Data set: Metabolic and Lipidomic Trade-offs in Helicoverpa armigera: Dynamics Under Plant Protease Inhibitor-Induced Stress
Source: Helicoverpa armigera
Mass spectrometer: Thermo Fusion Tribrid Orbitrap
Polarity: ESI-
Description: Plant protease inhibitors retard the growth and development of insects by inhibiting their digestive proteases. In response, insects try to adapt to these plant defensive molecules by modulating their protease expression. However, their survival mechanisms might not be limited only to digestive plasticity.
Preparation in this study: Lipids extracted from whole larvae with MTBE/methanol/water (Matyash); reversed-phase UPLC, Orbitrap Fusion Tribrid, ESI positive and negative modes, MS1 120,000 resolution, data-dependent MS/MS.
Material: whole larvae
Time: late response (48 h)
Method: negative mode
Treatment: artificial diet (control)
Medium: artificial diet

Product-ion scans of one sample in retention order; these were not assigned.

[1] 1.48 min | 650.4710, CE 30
{"peak_list": [[129.092,10],[223.095,56],[224.098,18],[313.238,100],[314.242,90],[317.210,28],[318.214,15],[335.221,59],[336.224,51],[449.722,9]]}

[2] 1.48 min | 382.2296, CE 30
{"peak_list": [[129.092,5],[201.113,14],[202.117,16],[223.095,20],[224.098,27],[296.231,9],[313.238,9],[314.242,100],[318.213,15],[336.226,13]]}

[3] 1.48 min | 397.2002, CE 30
{"peak_list": [[83.025,4],[84.003,2],[171.103,3],[183.138,5],[201.113,29],[277.217,5],[295.228,8],[313.218,4],[313.238,100]]}

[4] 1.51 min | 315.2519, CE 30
{"peak_list": [[184.142,7],[185.145,7],[201.113,16],[202.116,45],[203.118,55],[279.223,16],[297.234,11],[297.244,7],[313.240,7],[315.253,100]]}

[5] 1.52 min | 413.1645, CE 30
{"peak_list": [[99.925,68],[100.926,45],[100.933,57],[116.928,100],[237.022,74],[255.033,36],[321.368,27],[328.728,27],[333.153,26],[413.164,33]]}

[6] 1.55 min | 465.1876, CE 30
{"peak_list": [[148.813,18],[148.822,29],[148.831,46],[148.841,28],[148.851,24],[148.859,18],[223.095,32],[313.238,100],[335.221,21],[363.071,11]]}

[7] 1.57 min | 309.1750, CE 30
{"peak_list": [[96.960,22],[137.097,19],[155.108,12],[165.128,19],[171.103,24],[181.123,11],[209.118,32],[247.207,20],[291.197,42],[309.174,100]]}

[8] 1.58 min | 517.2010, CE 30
{"peak_list": [[112.986,68],[130.827,16],[223.095,30],[278.220,17],[297.151,16],[313.238,100],[335.220,58],[403.201,16],[408.024,15],[437.420,14]]}

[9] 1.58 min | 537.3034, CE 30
{"peak_list": [[112.985,17],[148.817,12],[148.823,12],[148.828,17],[148.836,25],[148.841,11],[148.847,12],[251.201,63],[252.205,100],[477.281,14]]}

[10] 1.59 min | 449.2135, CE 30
{"peak_list": [[112.985,40],[223.096,36],[251.201,18],[252.205,46],[297.152,8],[313.166,10],[313.238,100],[317.209,15],[335.221,37],[385.881,8]]}

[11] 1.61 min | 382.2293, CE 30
{"peak_list": [[78.940,13],[129.075,13],[201.113,18],[223.095,20],[224.098,22],[266.977,13],[296.232,15],[314.242,100],[318.213,21],[336.226,23]]}

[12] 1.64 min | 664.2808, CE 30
{"peak_list": [[152.996,55],[153.999,8],[171.007,6],[196.946,5],[241.012,17],[279.232,14],[280.237,31],[315.049,21],[316.052,17],[596.292,100]]}

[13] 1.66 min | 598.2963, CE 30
{"peak_list": [[152.996,100],[153.999,25],[155.000,25],[279.232,29],[280.236,50],[281.240,23],[282.242,17],[316.052,21],[317.053,21],[598.298,96]]}

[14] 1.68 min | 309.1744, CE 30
{"peak_list": [[96.960,19],[137.097,23],[155.108,21],[165.128,13],[171.103,44],[185.118,20],[209.118,31],[247.207,16],[291.196,39],[309.174,100]]}

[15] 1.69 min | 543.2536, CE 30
{"peak_list": [[78.959,5],[152.996,47],[153.999,5],[262.009,6],[277.218,31],[278.221,100],[280.020,6],[456.222,4],[475.266,5],[543.254,11]]}

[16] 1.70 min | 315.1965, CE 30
{"peak_list": [[127.113,8],[141.128,10],[155.108,7],[171.102,13],[171.139,8],[201.113,8],[279.233,17],[297.244,100],[313.239,73],[315.199,13]]}

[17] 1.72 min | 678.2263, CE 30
{"peak_list": [[152.996,29],[164.115,6],[168.066,5],[262.009,7],[277.217,100],[455.219,17],[474.261,40],[542.250,93],[610.237,9]]}

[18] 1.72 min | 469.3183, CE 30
{"peak_list": [[86.958,5],[157.087,13],[241.217,5],[243.750,5],[291.199,5],[311.168,9],[405.996,7],[406.031,5],[451.307,20],[469.317,100]]}

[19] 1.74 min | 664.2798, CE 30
{"peak_list": [[152.996,50],[171.006,10],[241.011,16],[279.233,21],[280.236,20],[315.048,21],[316.051,11],[379.694,9],[596.292,100],[606.303,9]]}

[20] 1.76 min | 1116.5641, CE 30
{"peak_list": [[93.889,11],[152.996,43],[181.220,10],[241.011,19],[279.233,37],[315.048,24],[333.278,12],[407.365,11],[545.413,11],[595.289,100]]}

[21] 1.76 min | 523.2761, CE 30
{"peak_list": [[148.818,10],[148.824,9],[148.830,24],[148.837,18],[148.843,13],[152.996,100],[153.999,38],[155.000,62],[156.003,10],[436.244,25]]}

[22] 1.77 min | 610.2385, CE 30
{"peak_list": [[152.996,49],[212.149,2],[220.983,2],[262.010,9],[277.217,100],[279.233,2],[280.020,9],[455.218,18],[474.263,29],[542.250,51]]}

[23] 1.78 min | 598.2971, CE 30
{"peak_list": [[113.110,15],[152.996,70],[154.999,31],[243.015,19],[279.234,26],[280.236,54],[282.242,21],[317.053,20],[393.738,15],[598.296,100]]}

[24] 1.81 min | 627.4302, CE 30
{"peak_list": [[152.995,7],[183.880,2],[277.217,5],[278.221,7],[311.148,4],[311.169,100],[311.224,2],[377.966,2],[401.356,2],[543.253,3]]}

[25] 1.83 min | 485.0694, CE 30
{"peak_list": [[230.978,54],[240.998,59],[248.989,80],[259.009,23],[289.000,63],[307.010,94],[309.006,53],[327.017,66],[367.028,100],[387.035,65]]}

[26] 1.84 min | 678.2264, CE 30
{"peak_list": [[112.985,8],[152.995,23],[277.217,76],[377.279,7],[424.949,6],[424.986,9],[455.218,18],[474.262,61],[542.250,100],[610.237,21]]}

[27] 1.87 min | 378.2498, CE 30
{"peak_list": [[76.589,25],[89.189,26],[100.305,23],[127.398,23],[145.357,29],[148.008,25],[173.487,100],[272.561,23],[342.129,33],[365.656,24]]}

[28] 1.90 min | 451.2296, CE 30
{"peak_list": [[112.985,29],[154.095,7],[253.218,36],[254.221,100],[305.145,8],[315.254,88],[325.187,7],[335.220,7],[337.236,49],[409.382,7]]}

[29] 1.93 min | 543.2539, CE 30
{"peak_list": [[121.845,6],[152.996,57],[153.999,10],[277.217,40],[278.221,100],[306.271,6],[406.417,7],[475.268,11],[543.253,18]]}

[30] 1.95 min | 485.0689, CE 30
{"peak_list": [[152.984,23],[230.978,57],[240.999,39],[248.988,56],[268.994,31],[289.000,33],[307.011,76],[327.016,37],[367.028,100],[387.034,35]]}

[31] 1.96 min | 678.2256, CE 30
{"peak_list": [[120.919,7],[152.995,12],[277.218,45],[407.801,9],[428.016,8],[455.218,13],[474.261,24],[542.250,100],[563.312,7],[610.236,7]]}

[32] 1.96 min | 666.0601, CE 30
{"peak_list": [[124.959,5],[146.063,5],[148.148,5],[377.324,5],[407.764,8],[422.037,6],[666.059,100]]}

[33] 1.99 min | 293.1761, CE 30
{"peak_list": [[96.960,55],[113.097,4],[192.116,2],[218.094,1],[220.147,25],[221.155,64],[236.105,38],[293.179,100]]}

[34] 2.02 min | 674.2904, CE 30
{"peak_list": [[112.985,100],[148.809,5],[148.818,8],[148.827,14],[148.837,19],[148.846,11],[148.855,7],[148.864,5],[496.385,5],[592.945,5]]}

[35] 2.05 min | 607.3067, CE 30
{"peak_list": [[100.001,10],[112.985,100],[113.988,12],[142.821,8],[149.968,8],[152.995,12],[206.254,9],[255.320,8],[360.153,8],[466.235,9]]}

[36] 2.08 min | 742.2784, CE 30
{"peak_list": [[112.985,100],[127.027,9],[138.830,11],[210.002,10],[408.729,13],[408.759,12],[575.888,11],[619.265,12],[682.878,12]]}

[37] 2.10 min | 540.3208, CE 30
{"peak_list": [[86.947,4],[94.892,3],[238.110,4],[253.217,100],[254.221,90],[255.223,93],[336.193,4],[367.209,4],[480.300,21]]}

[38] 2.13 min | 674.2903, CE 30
{"peak_list": [[112.985,100],[253.803,6],[394.473,6],[587.872,7],[636.174,7]]}

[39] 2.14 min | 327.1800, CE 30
{"peak_list": [[92.074,2],[102.948,4],[146.938,6],[155.108,2],[174.955,3],[185.007,5],[212.099,2],[249.054,2],[309.208,2],[327.181,100]]}

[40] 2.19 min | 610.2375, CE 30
{"peak_list": [[116.997,16],[137.099,15],[152.996,37],[279.233,100],[288.083,16],[349.220,20],[392.785,15],[466.366,17],[542.250,50]]}

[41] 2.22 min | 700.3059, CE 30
{"peak_list": [[112.985,100],[180.973,4],[279.233,6]]}

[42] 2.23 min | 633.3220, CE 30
{"peak_list": [[112.985,100],[113.989,8],[279.233,5],[280.236,6]]}

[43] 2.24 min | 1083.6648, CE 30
{"peak_list": [[242.080,2],[279.233,100],[504.310,44]]}

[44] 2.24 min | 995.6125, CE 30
{"peak_list": [[214.049,3],[279.233,100],[476.278,15]]}

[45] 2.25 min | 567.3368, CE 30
{"peak_list": [[279.233,43],[280.236,100],[281.239,61],[282.242,44],[505.314,2],[507.318,15]]}

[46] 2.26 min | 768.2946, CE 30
{"peak_list": [[112.985,100],[123.052,20],[148.810,39],[148.821,56],[148.833,78],[148.843,59],[148.852,38],[148.864,23],[511.891,26],[537.592,24]]}

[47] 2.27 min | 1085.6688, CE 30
{"peak_list": [[242.080,3],[279.233,100],[280.236,76],[281.239,19],[504.310,26],[505.313,40],[506.316,20]]}

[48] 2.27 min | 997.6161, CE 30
{"peak_list": [[152.995,3],[196.038,2],[214.048,3],[279.233,100],[280.236,76],[281.239,27],[476.278,9],[477.282,14],[478.287,11]]}

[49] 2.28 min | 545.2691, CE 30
{"peak_list": [[214.049,3],[279.233,33],[280.236,100],[477.281,8]]}

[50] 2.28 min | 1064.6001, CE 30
{"peak_list": [[75.910,3],[139.049,3],[279.233,100],[280.236,55],[405.320,4],[405.382,4],[476.278,33],[477.282,31],[814.475,4],[1006.200,4]]}

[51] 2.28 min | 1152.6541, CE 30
{"peak_list": [[88.088,10],[112.985,100],[177.833,10],[198.096,10],[279.233,28],[280.237,13],[504.310,16],[593.189,10],[879.643,13],[948.953,11]]}

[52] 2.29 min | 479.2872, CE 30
{"peak_list": [[78.959,4],[152.996,8],[171.006,8],[216.053,2],[279.233,28],[280.236,100],[281.239,53],[282.242,73],[405.260,3]]}

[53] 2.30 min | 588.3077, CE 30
{"peak_list": [[214.049,4],[279.233,100],[303.233,3],[476.279,8]]}

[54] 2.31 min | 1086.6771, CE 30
{"peak_list": [[146.953,6],[185.195,6],[279.233,84],[280.237,100],[281.239,37],[407.470,8],[504.310,21],[505.313,52],[506.316,34],[507.319,9]]}

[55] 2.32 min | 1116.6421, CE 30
{"peak_list": [[152.996,51],[160.126,5],[241.011,12],[281.249,24],[315.048,21],[483.001,5],[597.305,100],[611.443,5],[731.247,5],[963.870,5]]}

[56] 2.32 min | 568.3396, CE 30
{"peak_list": [[148.823,16],[148.833,20],[148.844,10],[148.855,8],[279.233,46],[280.236,77],[281.239,100],[282.242,53],[283.245,28],[508.320,10]]}

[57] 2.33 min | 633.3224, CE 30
{"peak_list": [[112.985,100],[113.989,7],[279.233,6],[280.236,7],[505.315,2],[512.445,2]]}

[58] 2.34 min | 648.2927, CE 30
{"peak_list": [[127.855,7],[128.959,35],[157.059,8],[170.180,9],[279.233,100],[327.932,8],[407.860,9],[416.507,8],[504.310,25],[645.204,8]]}

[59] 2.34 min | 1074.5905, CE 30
{"peak_list": [[152.996,45],[241.012,10],[279.232,8],[280.237,10],[281.249,24],[315.049,19],[574.499,7],[597.305,100],[623.324,7],[623.735,7]]}

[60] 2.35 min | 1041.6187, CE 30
{"peak_list": [[78.959,3],[152.996,100],[171.006,5],[409.384,3],[422.110,2],[435.252,66],[435.285,3],[522.283,16],[959.664,3],[976.526,2]]}

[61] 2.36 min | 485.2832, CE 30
{"peak_list": [[485.200,1],[485.217,1],[485.283,100],[485.366,1]]}

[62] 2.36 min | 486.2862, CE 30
{"peak_list": [[173.489,1],[486.286,100]]}

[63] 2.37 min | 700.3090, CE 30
{"peak_list": [[112.985,100],[130.167,4],[157.920,5],[208.796,5],[279.233,8],[371.411,4],[442.214,4],[498.845,4]]}

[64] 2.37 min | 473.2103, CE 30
{"peak_list": [[85.998,19],[95.426,22],[122.490,20],[173.482,35],[173.491,100],[202.316,20],[234.489,22],[280.440,22],[358.631,21],[422.739,22]]}

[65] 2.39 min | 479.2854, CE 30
{"peak_list": [[78.959,9],[152.996,21],[153.999,3],[171.006,18],[216.053,3],[279.233,28],[280.236,100],[281.239,54],[282.242,76],[405.261,7]]}

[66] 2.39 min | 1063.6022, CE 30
{"peak_list": [[279.233,100],[476.241,3],[476.278,49],[544.266,5]]}

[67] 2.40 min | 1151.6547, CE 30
{"peak_list": [[100.097,11],[112.985,100],[142.036,11],[219.224,13],[279.233,46],[407.364,12],[437.340,11],[504.310,23],[586.622,11],[966.375,11]]}

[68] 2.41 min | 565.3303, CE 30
{"peak_list": [[242.080,3],[279.234,53],[280.236,100],[505.313,13]]}

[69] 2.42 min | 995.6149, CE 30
{"peak_list": [[214.049,3],[279.233,100],[476.278,15]]}

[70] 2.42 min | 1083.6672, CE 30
{"peak_list": [[242.080,3],[279.233,100],[504.310,50]]}

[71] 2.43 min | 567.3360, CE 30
{"peak_list": [[100.933,4],[158.975,3],[279.233,43],[280.236,100],[281.239,60],[282.242,48],[486.287,3],[505.312,3],[506.316,2],[507.318,17]]}

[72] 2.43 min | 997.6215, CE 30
{"peak_list": [[139.869,2],[152.995,5],[214.048,4],[279.233,100],[280.236,75],[281.239,20],[433.237,3],[476.277,12],[477.282,17],[478.290,17]]}

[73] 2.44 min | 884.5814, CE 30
{"peak_list": [[148.828,2],[148.840,2],[214.049,2],[279.233,100],[476.278,14]]}

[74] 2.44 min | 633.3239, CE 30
{"peak_list": [[112.985,100],[113.989,10],[279.233,5],[280.236,6],[328.057,3],[399.973,2],[401.041,2],[414.134,3],[485.284,5],[486.281,3]]}

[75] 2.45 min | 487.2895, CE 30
{"peak_list": [[173.488,2],[487.289,100]]}

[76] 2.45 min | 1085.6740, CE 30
{"peak_list": [[279.233,100],[280.236,75],[281.239,18],[405.767,7],[405.802,6],[405.835,8],[485.284,7],[504.310,38],[505.312,44],[506.315,25]]}

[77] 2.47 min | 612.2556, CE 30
{"peak_list": [[148.817,3],[148.825,5],[148.836,7],[148.845,4],[214.048,2],[279.233,100],[476.278,41],[485.285,2],[486.287,6],[544.266,4]]}

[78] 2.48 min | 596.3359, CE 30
{"peak_list": [[152.996,22],[155.033,26],[221.155,19],[276.161,7],[279.233,30],[280.237,10],[358.177,10],[362.173,19],[375.180,61],[596.335,100]]}

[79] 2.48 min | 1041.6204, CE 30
{"peak_list": [[78.959,4],[152.996,100],[171.006,5],[325.870,5],[349.309,5],[363.713,5],[368.797,4],[405.833,5],[435.252,69],[522.283,19]]}

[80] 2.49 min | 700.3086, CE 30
{"peak_list": [[112.985,100],[179.053,3],[180.973,4],[279.233,6],[306.179,3],[431.943,3],[437.853,3],[620.146,3],[688.441,3],[696.125,3]]}

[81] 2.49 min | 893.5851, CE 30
{"peak_list": [[485.223,2],[485.283,100]]}

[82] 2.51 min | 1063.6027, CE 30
{"peak_list": [[152.996,3],[186.923,2],[196.038,3],[214.048,5],[279.233,100],[408.295,3],[427.804,2],[476.278,81],[544.265,10],[604.744,2]]}

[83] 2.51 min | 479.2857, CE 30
{"peak_list": [[78.959,8],[152.996,17],[171.006,13],[196.038,5],[198.042,4],[279.233,22],[280.236,100],[281.239,48],[282.242,68],[405.261,7]]}

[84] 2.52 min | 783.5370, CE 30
{"peak_list": [[397.471,2],[418.810,2],[451.197,2],[485.243,4],[485.283,100]]}

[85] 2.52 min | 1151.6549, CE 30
{"peak_list": [[112.985,100],[148.808,14],[148.818,21],[148.826,41],[148.836,51],[148.846,33],[148.855,16],[148.864,13],[279.233,35],[504.311,30]]}

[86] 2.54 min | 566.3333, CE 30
{"peak_list": [[224.069,7],[225.073,4],[242.080,3],[279.233,89],[280.236,96],[281.239,100],[485.284,3],[504.310,4],[505.313,5],[506.316,41]]}

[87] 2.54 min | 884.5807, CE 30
{"peak_list": [[196.038,5],[279.233,100],[297.244,3],[407.291,2],[476.278,23]]}

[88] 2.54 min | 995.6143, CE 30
{"peak_list": [[196.038,4],[214.049,2],[279.233,100],[476.278,29]]}

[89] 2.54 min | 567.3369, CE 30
{"peak_list": [[100.933,6],[224.069,4],[225.073,3],[279.233,46],[280.236,100],[281.239,63],[282.242,51],[486.288,5],[506.316,5],[507.318,36]]}

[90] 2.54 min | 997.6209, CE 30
{"peak_list": [[152.995,4],[196.038,8],[214.049,3],[279.233,100],[280.236,76],[281.239,25],[476.278,17],[477.281,24],[478.287,18],[490.082,3]]}

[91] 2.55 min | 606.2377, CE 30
{"peak_list": [[164.927,11],[196.038,20],[223.964,10],[279.233,16],[295.986,8],[298.001,41],[399.162,31],[486.287,13],[514.226,14],[560.231,100]]}

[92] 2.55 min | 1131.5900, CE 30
{"peak_list": [[121.024,8],[148.815,15],[148.824,18],[148.834,31],[148.844,14],[148.854,12],[279.233,77],[476.279,100],[544.267,18],[708.891,8]]}

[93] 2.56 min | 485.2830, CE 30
{"peak_list": [[485.200,1],[485.217,1],[485.283,100],[485.366,1]]}

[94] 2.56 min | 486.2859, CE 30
{"peak_list": [[486.203,1],[486.286,100],[486.352,1],[486.369,1]]}

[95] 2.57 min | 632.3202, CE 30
{"peak_list": [[112.985,100],[279.233,6],[504.310,2]]}

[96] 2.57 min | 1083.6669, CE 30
{"peak_list": [[224.069,4],[279.233,100],[504.266,2],[504.310,79],[504.354,2]]}

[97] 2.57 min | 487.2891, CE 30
{"peak_list": [[173.483,2],[173.493,1],[472.266,1],[487.289,100]]}

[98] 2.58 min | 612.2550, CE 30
{"peak_list": [[152.995,5],[196.038,7],[279.233,100],[476.278,55],[486.285,4],[544.264,5]]}

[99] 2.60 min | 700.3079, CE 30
{"peak_list": [[112.985,100],[180.973,3],[210.000,2],[279.232,4],[407.085,2],[471.329,2],[585.437,2]]}

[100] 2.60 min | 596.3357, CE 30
{"peak_list": [[96.960,20],[152.995,24],[155.033,27],[221.154,17],[241.011,13],[279.233,54],[280.236,24],[362.172,21],[375.181,58],[596.336,100]]}
